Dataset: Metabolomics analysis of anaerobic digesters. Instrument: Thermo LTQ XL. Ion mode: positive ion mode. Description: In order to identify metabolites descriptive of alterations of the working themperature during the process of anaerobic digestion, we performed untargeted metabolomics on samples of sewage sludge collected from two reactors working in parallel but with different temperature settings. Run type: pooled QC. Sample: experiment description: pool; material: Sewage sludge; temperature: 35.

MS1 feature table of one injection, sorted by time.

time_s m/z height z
972 102.034 9.8e3 -
972 391.224 7.9e3 -
972 112.895 2.5e4 -
973 288.117 8.5e3 -
974 81.520 1.2e4 -
976 158.996 3.6e5 -
976 164.106 4.1e4 -
977 105.042 1.9e4 -
977 124.095 1.7e4 -
977 164.080 1.0e4 -
977 268.103 9.4e3 -
977 452.918 8.1e3 -
978 114.892 1.1e4 -
978 568.331 1.1e4 -
979 83.060 1.1e4 -
979 223.010 1.1e4 -
979 378.321 9.5e3 -
979 217.104 9.3e3 -
979 201.020 9.0e3 -
980 200.019 3.2e4 -
981 325.073 1.5e4 -
981 463.306 1.1e4 -
982 256.939 1.3e4 -
982 163.132 1.1e4 -
982 206.992 1.0e4 -
983 158.996 3.2e5 -
983 155.154 1.2e4 -
984 120.966 8.3e4 -
984 98.975 2.9e4 -
984 139.999 1.1e4 -
985 146.093 2.1e4 -
985 199.180 9.2e3 -
986 287.117 7.3e4 -
986 118.086 3.3e4 -
986 98.000 1.1e4 -
986 261.047 9.3e3 -
987 200.027 3.8e4 -
987 200.019 3.1e4 -
987 157.997 1.5e4 -
987 166.115 1.3e4 -
987 277.478 1.3e4 -
987 139.989 1.3e4 -
987 143.994 1.2e4 -
987 72.879 1.1e4 -
987 159.015 1.0e4 -
988 256.949 1.6e4 -
988 200.032 1.3e4 -
988 124.087 1.1e4 -
989 158.996 2.9e5 -
989 200.013 1.4e4 -
989 197.960 9.3e3 -
989 87.091 7.6e4 -
989 104.992 1.8e4 -
989 391.224 9.1e3 -
991 279.159 2.7e4 -
991 77.071 2.7e4 -
991 178.125 2.2e4 -
991 232.929 1.2e4 -
991 193.143 9.9e3 -
992 158.985 1.5e4 -
992 172.908 8.4e3 -
993 101.071 6.1e4 -
993 287.116 6.0e4 -
993 325.072 1.6e4 -
993 165.965 1.5e4 -
993 391.284 1.4e4 -
993 306.263 9.2e3 -
993 82.970 8.8e3 -
994 144.982 3.6e4 -
994 256.952 1.0e4 -
994 267.172 9.7e3 -
995 158.012 1.9e5 -
995 80.993 1.2e4 -
995 256.945 8.7e3 -
997 118.086 3.4e4 -
997 104.107 1.9e4 -
997 98.975 2.5e4 -
998 523.302 3.9e4 -
998 112.895 3.0e4 -
998 286.119 2.2e4 -
998 268.097 1.9e4 1
998 146.980 1.9e4 -
998 474.974 1.4e4 -
998 358.368 1.1e4 -
998 330.336 1.1e4 -
998 223.010 1.1e4 -
998 411.321 9.4e3 -
998 59.073 9.4e3 -
999 287.116 5.9e4 -
999 117.113 3.1e4 -
999 200.017 2.1e4 -
999 325.073 1.8e4 -
999 480.279 9.2e3 -
1000 165.109 1.4e5 -
1000 87.091 7.8e4 -
1000 365.157 1.3e4 -
1000 590.425 1.3e4 -
1000 241.528 1.0e4 -
1000 158.982 1.0e4 -
1000 193.143 8.0e3 -
1001 196.952 2.9e5 -
1002 61.047 1.5e4 -
1002 218.974 8.4e3 -
1003 330.897 1.2e4 -
1003 301.983 9.2e3 -
1004 206.991 1.6e4 -
1004 199.180 1.1e4 -
1004 158.988 8.4e3 -
1004 165.050 8.1e3 -
1005 138.938 2.4e4 -
1005 183.047 1.5e4 -
1005 200.018 2.6e4 -
1005 146.099 9.7e3 -
1006 146.094 1.5e4 -
1006 655.381 9.9e3 -
1007 104.992 1.9e4 -
1007 164.104 1.6e4 -
1007 83.060 1.1e4 -
1007 139.987 9.9e3 -
1007 568.331 9.1e3 -
1008 98.975 3.3e4 -
1008 240.015 1.4e4 -
1009 77.071 2.1e4 -
1009 167.964 9.4e3 -
1009 185.021 9.4e3 -
1009 306.263 9.2e3 -
1010 164.079 8.4e3 -
1010 356.472 8.2e3 -
1010 288.116 8.0e3 -
1012 200.027 2.2e4 -
1012 96.921 1.6e4 -
1012 436.945 1.1e4 -
1012 158.981 1.1e4 -
1012 168.123 9.8e3 -
1012 200.032 9.6e3 -
1013 287.116 5.5e4 -
1013 358.367 1.3e4 -
1013 202.019 1.2e4 -
1013 208.990 8.2e3 -
1014 114.893 9.9e3 -
1015 139.990 1.2e4 -
1015 223.005 9.3e3 -
1015 218.974 8.0e3 -
1016 158.996 2.9e5 -
1016 118.086 3.2e4 -
1017 287.116 5.8e4 -
1018 59.059 2.4e4 -
1018 307.488 1.4e4 -
1018 267.172 9.9e3 -
1018 200.063 7.8e3 -
1019 153.090 1.9e4 -
1019 256.948 1.3e4 -
1019 59.054 9.4e3 -
1019 232.929 8.9e3 -
1019 163.132 7.9e3 -
1020 163.968 2.9e4 -
1020 158.985 1.9e4 -
1020 204.141 1.0e4 -
1021 146.093 1.8e4 -
1021 79.990 1.1e4 -
1021 200.945 8.6e3 -
1021 200.027 2.5e4 -
1021 277.477 1.0e4 -
1021 326.068 9.1e3 -
1022 183.061 1.5e4 -
1023 167.963 1.2e4 -
1023 256.954 7.9e3 -
1024 171.149 6.5e4 -
1024 200.019 2.4e4 -
1024 193.143 8.3e3 -
1025 165.109 1.5e5 1
1025 117.113 2.1e4 -
1025 590.425 1.2e4 -
1025 480.279 9.4e3 -
1026 204.995 2.2e4 -
1026 286.119 2.0e4 -
1026 298.994 1.3e4 -
1026 330.336 1.1e4 -
1027 178.125 1.6e4 -
1028 105.042 1.9e4 -
1029 164.140 1.2e4 -
1029 83.060 1.0e4 -
1029 307.488 9.1e3 -
1029 164.102 1.8e4 -
1030 164.106 3.4e4 -
1030 524.306 1.2e4 -
1030 139.987 1.2e4 -
1030 358.368 9.3e3 -
1030 158.001 8.2e3 -
1032 158.985 1.4e4 -
1032 164.120 1.3e4 -
1033 144.982 3.4e4 -
1033 288.117 1.3e4 -
1033 414.959 7.8e3 -
1035 150.094 9.6e3 -
1036 130.159 7.7e4 -
1036 60.057 1.3e4 -
1036 104.107 1.3e4 -
1037 104.992 2.0e4 -
1037 463.302 2.0e4 -
